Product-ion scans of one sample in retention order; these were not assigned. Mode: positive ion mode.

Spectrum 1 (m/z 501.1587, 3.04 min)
87.029 <13.7>
106.067 <8.8>
112.085 <9.4>
185.090 <9.7>
220.080 <10.4>
257.024 <8.9>
301.092 <8.9>
317.080 <14.6>
324.044 <9.2>
501.160 <100.0>

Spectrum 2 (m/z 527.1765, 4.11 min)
85.032 <5.6>
140.048 <4.7>
155.074 <8.1>
169.081 <4.8>
181.049 <100.0>
182.054 <12.3>
185.080 <14.2>
199.055 <12.6>
325.091 <11.2>
525.263 <5.4>

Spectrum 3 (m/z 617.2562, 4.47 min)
107.088 <15.7>
137.087 <15.0>
170.111 <17.5>
184.116 <15.0>
233.095 <15.0>
271.049 <16.8>
286.304 <15.0>
370.882 <16.1>
615.235 <21.1>
617.255 <100.0>

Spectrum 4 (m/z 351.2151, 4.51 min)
87.026 <14.3>
99.080 <15.8>
119.068 <14.1>
136.932 <14.6>
160.041 <20.6>
174.973 <18.1>
199.077 <15.8>
207.133 <14.1>
333.208 <21.8>
351.214 <100.0>

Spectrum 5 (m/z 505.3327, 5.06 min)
125.096 <14.9>
139.108 <10.3>
151.110 <10.9>
225.086 <10.1>
261.107 <35.2>
267.151 <27.5>
321.034 <10.1>
480.143 <10.1>
503.283 <10.1>
505.334 <100.0>

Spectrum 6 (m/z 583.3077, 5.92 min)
111.121 <15.2>
145.068 <13.3>
227.131 <17.4>
289.195 <13.1>
395.203 <18.7>
409.220 <23.9>
423.196 <28.4>
486.424 <12.9>
563.361 <12.5>
583.310 <100.0>

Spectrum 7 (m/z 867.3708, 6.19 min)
109.104 <3.3>
193.098 <3.7>
293.142 <3.9>
323.804 <3.5>
437.188 <6.4>
452.235 <3.5>
453.165 <100.0>
454.170 <16.7>
455.168 <17.4>
698.435 <3.4>

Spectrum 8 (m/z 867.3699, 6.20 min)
229.157 <3.7>
319.163 <3.8>
437.194 <9.1>
453.167 <100.0>
454.170 <30.7>
454.245 <3.6>
455.169 <21.1>
456.162 <7.6>
456.776 <3.6>
707.362 <3.6>

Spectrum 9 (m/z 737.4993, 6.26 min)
232.907 <10.0>
279.092 <10.8>
303.124 <10.3>
310.835 <9.8>
369.212 <12.4>
437.194 <20.1>
503.195 <10.3>
521.453 <9.7>
641.277 <21.2>
737.503 <100.0>

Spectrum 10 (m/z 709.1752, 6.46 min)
149.071 <9.2>
164.160 <8.6>
337.106 <100.0>
338.106 <41.1>
339.152 <9.2>
399.076 <16.9>
399.137 <8.8>
410.052 <21.0>
417.086 <10.8>
707.376 <11.3>

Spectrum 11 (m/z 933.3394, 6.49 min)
188.106 <6.3>
337.112 <11.2>
619.224 <100.0>
620.226 <48.1>
621.230 <25.6>
622.230 <7.2>
623.201 <7.8>
632.715 <6.8>
637.240 <12.9>
638.232 <11.1>

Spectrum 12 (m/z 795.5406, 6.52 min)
131.087 <15.2>
240.920 <12.6>
337.109 <33.9>
338.102 <14.2>
365.231 <13.8>
416.064 <12.8>
451.259 <14.4>
473.236 <14.4>
482.197 <13.2>
795.539 <100.0>

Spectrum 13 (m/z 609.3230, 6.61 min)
211.090 <14.0>
323.159 <14.6>
333.168 <13.2>
337.107 <12.9>
359.197 <13.1>
419.245 <13.4>
421.221 <33.7>
423.229 <15.4>
607.367 <18.8>
609.328 <100.0>

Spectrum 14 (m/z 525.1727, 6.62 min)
123.044 <9.6>
127.072 <8.6>
147.083 <10.0>
167.112 <10.3>
187.000 <8.6>
209.161 <8.8>
357.199 <9.2>
400.377 <8.8>
404.136 <12.5>
525.170 <100.0>

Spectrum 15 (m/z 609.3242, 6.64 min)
125.097 <13.2>
165.093 <13.3>
195.096 <18.7>
255.173 <14.2>
335.148 <15.0>
337.106 <22.7>
338.118 <13.5>
411.297 <14.4>
421.221 <35.1>
609.326 <100.0>

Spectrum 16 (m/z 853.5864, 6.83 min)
191.130 <17.2>
221.081 <17.4>
227.131 <15.5>
337.104 <23.7>
364.047 <16.1>
434.324 <18.8>
515.297 <16.3>
537.382 <22.9>
851.416 <17.2>
853.589 <100.0>

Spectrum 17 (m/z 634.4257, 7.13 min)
121.066 <29.6>
133.086 <100.0>
177.112 <83.4>
188.104 <30.1>
188.141 <20.8>
209.117 <25.7>
210.116 <42.7>
221.138 <27.7>
291.230 <85.2>
573.168 <21.9>

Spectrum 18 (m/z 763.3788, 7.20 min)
184.073 <12.2>
185.075 <7.1>
321.143 <10.4>
365.135 <36.1>
366.141 <6.3>
421.232 <100.0>
422.235 <28.3>
423.242 <9.7>
435.081 <5.6>
436.089 <5.9>

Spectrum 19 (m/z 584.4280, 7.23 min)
86.065 <12.4>
105.035 <11.5>
163.077 <10.7>
183.061 <10.9>
188.108 <12.7>
242.285 <100.0>
243.285 <26.6>
321.166 <10.9>
365.137 <11.5>
407.200 <18.5>

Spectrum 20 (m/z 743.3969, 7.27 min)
125.096 <14.7>
227.129 <12.1>
273.150 <10.0>
287.247 <10.0>
365.132 <20.5>
366.144 <10.9>
399.259 <13.0>
483.369 <100.0>
484.373 <19.6>
591.087 <10.6>

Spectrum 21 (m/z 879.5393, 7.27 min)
89.060 <6.4>
365.135 <100.0>
365.216 <12.5>
366.140 <26.9>
455.234 <8.5>
537.392 <11.1>
538.398 <10.3>
585.369 <8.5>
595.338 <6.7>
763.415 <6.5>

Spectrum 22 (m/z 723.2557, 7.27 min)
245.225 <10.0>
261.085 <10.5>
277.173 <10.0>
289.179 <10.3>
291.223 <10.0>
365.136 <12.2>
366.143 <12.1>
381.110 <100.0>
382.113 <25.9>
383.106 <30.5>

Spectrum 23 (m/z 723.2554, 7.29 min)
89.061 <12.9>
125.117 <13.4>
365.136 <30.7>
366.146 <13.3>
381.110 <100.0>
381.223 <14.9>
382.116 <27.1>
383.109 <30.0>
516.083 <12.1>
536.291 <12.0>

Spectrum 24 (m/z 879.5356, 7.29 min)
133.084 <8.3>
292.935 <8.8>
293.150 <9.8>
365.137 <100.0>
366.149 <42.8>
367.140 <10.5>
481.434 <8.3>
534.291 <8.3>
537.393 <16.6>
538.400 <9.6>

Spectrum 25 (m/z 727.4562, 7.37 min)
135.093 <17.2>
149.098 <13.6>
153.123 <14.6>
163.150 <13.1>
166.088 <13.8>
339.293 <20.1>
344.942 <15.9>
412.233 <15.3>
454.271 <13.1>
727.453 <100.0>

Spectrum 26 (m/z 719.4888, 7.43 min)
107.046 <15.3>
135.103 <17.4>
139.082 <16.0>
230.167 <15.3>
277.229 <16.2>
311.721 <15.5>
365.135 <23.0>
427.236 <16.9>
442.749 <15.3>
719.486 <100.0>

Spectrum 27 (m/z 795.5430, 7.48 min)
73.102 <13.6>
133.084 <23.1>
134.086 <12.5>
207.102 <16.6>
381.206 <13.1>
387.284 <13.8>
414.258 <13.6>
467.311 <15.6>
639.207 <15.9>
795.543 <100.0>

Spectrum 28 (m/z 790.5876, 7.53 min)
87.047 <30.2>
89.059 <29.5>
133.084 <73.2>
177.111 <35.9>
184.073 <100.0>
227.230 <22.0>
271.258 <18.3>
315.289 <20.6>
537.391 <23.6>
605.554 <31.3>

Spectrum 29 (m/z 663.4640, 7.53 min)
184.071 <28.0>
221.155 <10.9>
267.210 <10.9>
277.262 <12.4>
383.165 <11.3>
391.281 <11.6>
435.319 <10.8>
451.319 <10.9>
661.434 <17.4>
663.465 <100.0>

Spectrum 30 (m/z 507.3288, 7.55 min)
121.124 <10.9>
125.061 <10.9>
175.102 <11.9>
177.083 <12.3>
281.248 <12.3>
290.176 <11.0>
293.024 <12.3>
367.084 <11.9>
446.320 <10.9>
507.330 <100.0>

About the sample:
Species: Mus musculus
Instrument: maXis
Genotype: specific pathogen free
Health: healthy
Extract: ethanol-water (9:1)
Sex: female
Method: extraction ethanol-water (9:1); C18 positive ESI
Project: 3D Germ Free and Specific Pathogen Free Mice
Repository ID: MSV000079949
